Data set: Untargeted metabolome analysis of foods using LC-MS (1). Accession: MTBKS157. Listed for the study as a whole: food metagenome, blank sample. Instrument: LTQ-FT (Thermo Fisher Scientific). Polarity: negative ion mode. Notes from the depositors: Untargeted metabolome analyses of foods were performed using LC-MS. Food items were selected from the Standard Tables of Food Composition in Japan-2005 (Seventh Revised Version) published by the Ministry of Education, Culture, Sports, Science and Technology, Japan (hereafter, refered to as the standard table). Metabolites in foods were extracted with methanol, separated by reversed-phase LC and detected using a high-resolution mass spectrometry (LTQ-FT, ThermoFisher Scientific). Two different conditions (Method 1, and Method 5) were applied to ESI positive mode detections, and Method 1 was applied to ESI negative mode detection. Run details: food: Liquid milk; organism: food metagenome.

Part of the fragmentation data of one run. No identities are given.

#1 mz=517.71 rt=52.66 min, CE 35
280.1750(5); 311.2773(5); 401.2745(8); 421.1478(13); 443.0828(6); 443.8890(4); 445.0486(12); 449.2315(9); 469.6537(5); 471.2430(28); 471.9334(25); 473.5242(28); 474.3764(22); 479.4037(7); 482.1495(100); 499.9207(14); 506.8718(5); 508.1464(7)

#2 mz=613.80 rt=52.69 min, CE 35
238.9593(4); 283.1971(10); 356.3227(34); 441.8955(30); 477.9707(100); 541.8733(8); 552.0839(50); 554.2465(8); 569.6430(15); 577.7704(7); 594.9898(12); 596.2003(9); 599.6230(13)

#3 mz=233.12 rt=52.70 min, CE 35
204.9894(1); 215.1059(100); 217.1933(2)

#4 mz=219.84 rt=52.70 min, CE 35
73.0638(1); 87.9513(9); 102.9900(4); 128.9388(4); 137.1503(2); 160.8121(8); 163.0157(1); 172.1548(4); 173.1392(7); 175.1870(65); 177.1478(3); 179.9122(2); 183.9555(2); 201.2403(45); 201.9237(100); 202.9109(8)

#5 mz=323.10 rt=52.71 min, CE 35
113.0670(6); 142.9943(15); 155.0602(4); 160.9718(32); 179.0448(12); 199.9923(6); 221.0981(10); 224.0517(5); 224.8865(4); 233.1518(11); 243.1710(100); 263.1209(6); 274.9384(5); 277.1861(59); 279.2006(19); 283.2447(9); 288.0625(5); 305.2988(58)

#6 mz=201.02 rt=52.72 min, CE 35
79.8797(37); 82.8702(6); 95.0140(3); 98.9796(7); 120.9862(100); 139.1561(15); 155.1036(4); 157.0233(18); 183.0285(67)

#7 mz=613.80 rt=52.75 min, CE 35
323.1203(5); 392.8306(33); 410.9988(14); 426.1382(15); 452.3732(16); 471.2098(17); 517.4172(100); 540.0446(20); 567.0590(47); 568.1147(27); 569.1716(16); 577.4384(19); 579.4385(11); 585.5195(10); 587.9658(16); 595.4915(75)

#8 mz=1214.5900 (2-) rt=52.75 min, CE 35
1077.4369(2); 1184.1201(24); 1185.0939(3); 1193.1787(100)

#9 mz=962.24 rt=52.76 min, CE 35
604.4329(58); 860.4549(100); 916.9749(27); 920.7070(34); 943.6811(70)

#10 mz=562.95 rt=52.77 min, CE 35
372.2217(60); 407.2670(22); 430.3434(41); 466.0035(18); 478.8405(20); 481.1689(42); 496.0007(33); 517.4044(99); 518.9819(19); 519.9650(83); 525.0115(20); 526.0676(45); 527.3965(41); 532.6877(22); 544.5009(100); 545.1379(78); 546.0030(46); 546.8734(22)

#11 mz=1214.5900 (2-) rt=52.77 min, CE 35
1147.6106(4); 1183.8347(32); 1192.6664(100); 1193.4629(1); 1196.5298(2); 1199.7278(2); 1888.3611(3); 1950.1447(2); 1963.0370(1); 1976.6951(3); 1984.4606(1)

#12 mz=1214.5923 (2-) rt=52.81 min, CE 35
1148.6973(1); 1175.5808(2); 1178.2427(1); 1183.6167(19); 1184.2567(7); 1192.8530(100)

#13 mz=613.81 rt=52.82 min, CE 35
223.1653(12); 365.2205(16); 460.0720(8); 488.3852(4); 509.0239(5); 516.5577(6); 518.3277(15); 537.1321(20); 555.3930(13); 568.3007(6); 570.4363(7); 572.2979(6); 577.5541(13); 582.8168(13); 595.7172(100); 604.6647(10)

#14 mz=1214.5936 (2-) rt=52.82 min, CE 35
1166.2477(2); 1175.1104(5); 1183.7732(25); 1192.6904(100); 1199.7975(3); 1974.3580(1)

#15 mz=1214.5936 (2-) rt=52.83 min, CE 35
1175.8342(4); 1178.5454(1); 1184.0613(11); 1184.6677(6); 1192.6594(3); 1193.3169(100); 1618.7983(1)

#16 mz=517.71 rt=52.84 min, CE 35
192.1804(14); 237.1481(15); 253.0500(8); 289.1357(6); 418.8987(8); 420.2588(9); 431.0853(10); 433.1174(18); 444.2897(30); 445.8116(30); 446.5367(16); 455.5109(10); 472.0449(41); 473.2169(30); 480.1518(38); 482.2439(100); 499.2566(9); 500.0995(72)

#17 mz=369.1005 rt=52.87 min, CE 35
257.2016(1); 323.1752(100); 333.1168(2); 335.3573(1); 351.0911(8); 352.3678(2)

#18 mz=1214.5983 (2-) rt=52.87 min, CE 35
826.8812(1); 827.7993(3); 923.3793(2); 1169.3252(3); 1175.2140(2); 1175.8236(9); 1178.1759(1); 1183.8112(30); 1184.5374(4); 1192.6204(100); 1193.2793(91); 1194.6521(1); 1981.7145(5)

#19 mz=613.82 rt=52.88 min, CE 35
325.1259(28); 332.1409(13); 429.2549(25); 445.2825(18); 458.0870(18); 518.1722(53); 527.9758(32); 547.1149(19); 549.6920(20); 551.3779(34); 555.6504(57); 566.9330(100); 570.7415(21); 595.0341(24); 595.9785(91); 596.6250(14); 604.4940(24); 605.0998(18)

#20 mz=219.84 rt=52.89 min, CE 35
87.9703(3); 109.0771(2); 157.0862(2); 173.0842(7); 175.1509(34); 176.0715(9); 177.8872(1); 201.2538(49); 201.9372(100); 202.9332(2); 205.0667(2)

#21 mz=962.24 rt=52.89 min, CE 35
826.1570(30); 899.9391(48); 913.4250(100); 917.5383(22); 933.0363(57); 944.2809(39); 946.0792(72)

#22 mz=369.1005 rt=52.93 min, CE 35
161.1040(1); 263.1907(1); 323.1784(100); 325.1058(3); 333.3386(1); 350.0334(3); 351.1718(15); 352.1548(3); 353.3744(2)

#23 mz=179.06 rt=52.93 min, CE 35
80.9904(8); 85.0083(5); 88.9426(28); 93.0022(2); 97.0081(5); 101.0287(11); 109.0309(6); 118.8972(36); 130.9557(9); 134.9290(43); 135.9269(10); 137.1476(9); 142.9932(39); 148.8792(11); 151.0036(3); 160.9093(100); 163.9415(2)

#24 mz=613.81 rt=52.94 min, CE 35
311.2264(46); 330.2069(26); 451.2931(57); 477.1206(12); 497.0726(36); 507.1566(50); 524.0817(17); 526.6622(53); 529.7056(23); 550.7201(18); 554.2316(51); 567.7147(100); 570.0875(68); 571.2154(18); 573.7601(45); 595.2592(77); 596.1841(46); 604.0143(87)

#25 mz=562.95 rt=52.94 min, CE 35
158.9382(39); 276.8904(79); 314.1867(95); 376.9958(56); 393.1793(62); 401.1628(82); 439.1069(31); 459.1177(25); 465.1730(100); 471.9991(78); 488.1332(61); 488.9232(34); 516.9537(41); 519.2090(41); 525.4693(44); 526.2347(60); 527.1160(69); 545.0687(64)

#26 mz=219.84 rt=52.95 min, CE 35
74.9827(2); 116.8861(1); 160.0305(4); 162.9384(5); 175.1066(30); 176.0376(5); 187.0191(6); 188.0084(2); 191.1284(8); 201.1297(37); 201.8506(100); 202.8688(4); 205.1099(2)

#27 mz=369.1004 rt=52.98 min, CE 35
199.0165(1); 307.2881(3); 323.0912(100); 325.0364(3); 333.2496(2); 341.3416(1); 350.6652(5); 351.3723(7); 355.1478(1)

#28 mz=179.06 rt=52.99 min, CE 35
58.9302(5); 86.9396(15); 89.0492(42); 93.0789(7); 96.9169(10); 112.9442(17); 114.9304(14); 118.9224(74); 130.8572(8); 134.9107(99); 137.1518(4); 141.1231(5); 142.9154(65); 148.9537(4); 158.9382(6); 161.0369(100)

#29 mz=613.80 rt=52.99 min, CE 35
217.8576(38); 219.8698(25); 351.4033(46); 357.3076(82); 368.9195(28); 419.7712(23); 425.0640(32); 515.1536(100); 524.5729(27); 530.1403(90); 546.3137(28); 560.1183(27); 567.0778(74); 567.9633(35); 575.9952(24); 577.7875(57); 595.8793(56); 604.3472(77)

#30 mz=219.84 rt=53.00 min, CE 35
94.9833(4); 124.8518(2); 139.0979(2); 142.9624(3); 174.9842(36); 176.0192(20); 177.1653(6); 183.2293(9); 184.9593(5); 189.0173(3); 190.9303(4); 201.2028(78); 201.8512(100); 202.9027(8); 204.8261(7)

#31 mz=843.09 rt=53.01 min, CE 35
431.0497(19); 529.4512(27); 596.5158(9); 656.9966(20); 696.8374(37); 774.3295(17); 783.0009(100); 797.1703(39); 799.4989(51); 804.7435(17); 819.3374(86); 821.3005(15); 824.0273(54); 825.0729(64); 829.1420(36)

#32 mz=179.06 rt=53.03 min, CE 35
89.0976(24); 97.0013(45); 109.0354(17); 118.8987(44); 131.0763(18); 134.9926(15); 136.0190(100); 151.1305(29); 161.0118(23)

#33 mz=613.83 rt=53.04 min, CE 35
296.6780(38); 303.3434(22); 308.9307(16); 395.1229(25); 416.4462(21); 436.0215(18); 453.2572(23); 549.7049(22); 554.4185(67); 556.0961(33); 567.1984(33); 568.1835(73); 570.4565(85); 576.1152(21); 578.0483(13); 594.7186(91); 595.9879(100); 597.0055(37)

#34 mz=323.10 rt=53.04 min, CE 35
100.9467(2); 119.0046(2); 142.8609(4); 161.0352(7); 182.7820(2); 203.1602(5); 221.0295(4); 233.1527(14); 235.2112(2); 243.0761(100); 244.3007(7); 253.1363(2); 259.2010(21); 277.1007(23); 279.2252(5); 281.2474(3); 287.7912(3); 305.1382(24)

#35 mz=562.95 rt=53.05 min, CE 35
283.2146(10); 353.4159(43); 382.7192(7); 432.9660(8); 441.1297(25); 463.1750(10); 477.0746(5); 486.6888(26); 504.5301(6); 517.2782(71); 519.2635(35); 526.7198(35); 544.6834(100); 545.3974(15); 548.7562(17)

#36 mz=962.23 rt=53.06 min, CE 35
864.6813(96); 902.6415(41); 943.8901(100)

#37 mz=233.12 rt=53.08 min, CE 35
150.8802(2); 153.0631(2); 188.9975(1); 215.0892(100); 217.0727(3)

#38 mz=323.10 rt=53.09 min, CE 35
121.0253(2); 160.9939(11); 179.0680(2); 197.0983(2); 221.2224(3); 233.1229(5); 235.1463(2); 243.1344(100); 244.2834(4); 251.1490(3); 259.1959(14); 261.1059(5); 277.1509(9); 278.9252(5); 287.0322(5); 287.9111(3); 305.1102(14); 321.0916(3)

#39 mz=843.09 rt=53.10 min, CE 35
594.7086(26); 627.3505(36); 657.3329(11); 777.8263(13); 779.7249(8); 782.9825(32); 796.6401(11); 823.3138(100); 824.1595(39); 825.2977(13)

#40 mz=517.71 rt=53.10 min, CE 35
257.2230(8); 327.1671(14); 339.9828(5); 368.9594(10); 374.7921(5); 390.0415(12); 402.0686(7); 407.8804(7); 445.2440(7); 446.2114(24); 457.1945(6); 459.5444(30); 471.4177(22); 473.4442(10); 479.1398(8); 481.4589(26); 482.2566(100); 500.0412(10)

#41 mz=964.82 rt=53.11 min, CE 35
891.2955(6); 906.9595(19); 915.7537(7); 916.3599(92); 925.6009(100); 934.2229(25); 946.2689(40); 947.6389(31)

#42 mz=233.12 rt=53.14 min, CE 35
151.0405(2); 153.0076(2); 189.0152(1); 196.9305(1); 215.0658(100); 217.2102(2)

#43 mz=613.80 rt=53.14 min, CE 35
304.2201(11); 315.2867(6); 403.2737(44); 417.2733(14); 446.0659(17); 481.1309(11); 499.0709(13); 515.3459(45); 517.8986(38); 544.8896(80); 569.5580(12); 570.2609(44); 577.6104(45); 578.2822(44); 587.6520(25); 593.4194(66); 595.3623(100); 595.9649(24)

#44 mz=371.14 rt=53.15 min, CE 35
143.1142(100); 153.0213(35); 227.0198(48); 245.1710(3); 256.9132(5); 275.2532(3); 279.1626(7); 283.1911(3); 309.2759(3); 313.0009(3); 324.9445(14); 327.1765(7); 329.2126(4); 335.3019(6); 337.3240(2); 353.1831(42); 354.1016(2); 355.4101(5)

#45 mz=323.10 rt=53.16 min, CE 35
98.8820(3); 101.0076(2); 134.9752(2); 142.9008(4); 160.9771(14); 193.1273(3); 221.1366(3); 233.0894(3); 243.0733(100); 244.1893(4); 250.9595(2); 259.2968(10); 265.0248(4); 276.1163(2); 277.0862(19); 279.0651(13); 287.0411(7); 305.1265(23)

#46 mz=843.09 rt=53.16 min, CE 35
581.0776(11); 658.8326(45); 743.4345(19); 757.5447(77); 796.9377(15); 806.7953(24); 809.2158(28); 811.4476(95); 824.9329(100)

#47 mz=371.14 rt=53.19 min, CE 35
143.1544(100); 152.9135(42); 227.0708(57); 245.1369(9); 255.2193(3); 275.0031(2); 279.2042(13); 280.8798(2); 308.8512(6); 311.1782(1); 323.1739(3); 325.0833(14); 327.1907(4); 336.3044(4); 351.0201(1); 353.2074(30); 353.8881(2); 355.2084(1)

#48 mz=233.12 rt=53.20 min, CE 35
153.0398(1); 189.1814(2); 215.0922(100); 217.0449(2)

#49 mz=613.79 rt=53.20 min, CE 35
398.0510(8); 441.3120(5); 487.8112(18); 514.0750(12); 519.4141(22); 523.2276(27); 541.1527(21); 551.2823(14); 553.6862(70); 555.8797(21); 567.0611(24); 570.1441(41); 577.6298(10); 578.4526(30); 585.3519(100); 595.2426(89); 596.1871(12); 604.8912(38)

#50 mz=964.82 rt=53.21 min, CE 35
907.0270(97); 946.4755(88); 947.1927(100)

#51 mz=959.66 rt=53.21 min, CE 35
661.2880(43); 799.0555(18); 888.6012(37); 939.2751(100); 942.0366(100); 944.5889(26)

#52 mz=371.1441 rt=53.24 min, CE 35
143.0602(100); 152.9234(74); 171.0380(1); 201.0593(2); 227.1006(65); 245.1685(7); 279.0712(12); 299.2360(3); 301.2576(1); 309.1907(2); 312.2531(2); 325.0613(6); 325.8507(1); 327.1315(3); 336.0026(5); 353.3418(20)

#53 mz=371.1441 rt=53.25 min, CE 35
143.0806(100); 144.1239(41); 153.0025(78); 154.0293(5); 227.0272(64); 228.1483(17); 279.2170(12); 279.9291(6); 296.1794(5); 301.0403(11); 326.1735(7); 328.0890(8); 329.3602(5); 334.2299(10); 336.1028(37); 353.3021(46); 354.2997(17); 355.3812(5)

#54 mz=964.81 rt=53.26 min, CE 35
632.2964(18); 792.7327(12); 833.1164(100); 901.4715(44); 918.6080(64); 932.4374(98); 946.5518(17)

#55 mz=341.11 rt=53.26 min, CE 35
112.9434(32); 143.0465(19); 199.1485(9); 203.2483(15); 212.8576(13); 225.2325(30); 247.2298(25); 249.1466(28); 259.2422(35); 285.0313(14); 286.8241(15); 295.0633(72); 297.0924(100); 302.0253(10); 304.6785(21); 305.3220(48); 322.9980(100); 330.1055(14)

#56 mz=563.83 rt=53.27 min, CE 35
330.2023(16); 363.0612(18); 365.0397(20); 442.2947(23); 468.4593(21); 475.0895(18); 477.9620(25); 484.6891(42); 489.1323(27); 504.1782(36); 506.7986(16); 517.0242(63); 518.0352(24); 519.0526(52); 521.2999(50); 527.2309(31); 528.4523(30); 545.4059(100)

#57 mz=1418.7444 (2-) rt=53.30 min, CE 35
1206.0474(93); 1387.4094(16); 1569.6105(21); 1599.7113(28); 1736.4727(11); 1746.5250(13); 1780.7556(100); 1865.3302(11); 1925.0330(11); 1932.3239(12); 1952.8861(42)

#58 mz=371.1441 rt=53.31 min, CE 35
143.1414(100); 144.0456(38); 151.0965(6); 152.8901(71); 153.8881(14); 227.0801(86); 228.0283(17); 241.9791(6); 245.1893(15); 279.1692(22); 280.2611(9); 326.2492(14); 328.1562(8); 334.0281(7); 336.1292(52); 337.2737(6); 354.3850(13); 355.2523(13)

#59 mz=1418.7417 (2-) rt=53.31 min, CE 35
1330.8965(63); 1343.0397(51); 1420.4923(100); 1836.4579(45); 1907.0924(78); 1911.3425(92); 1918.9578(34); 1925.4987(29); 1952.4172(37); 1970.5002(66); 1974.8246(35); 1984.4564(73); 1999.8356(30)

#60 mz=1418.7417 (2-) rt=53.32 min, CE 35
439.4858(85); 1385.0415(100); 1551.3070(25); 1745.5271(23); 1805.9467(31); 1859.4103(18); 1884.7068(17); 1909.1569(30); 1948.0940(34); 1953.0909(12); 1989.1725(27); 1997.7242(61)
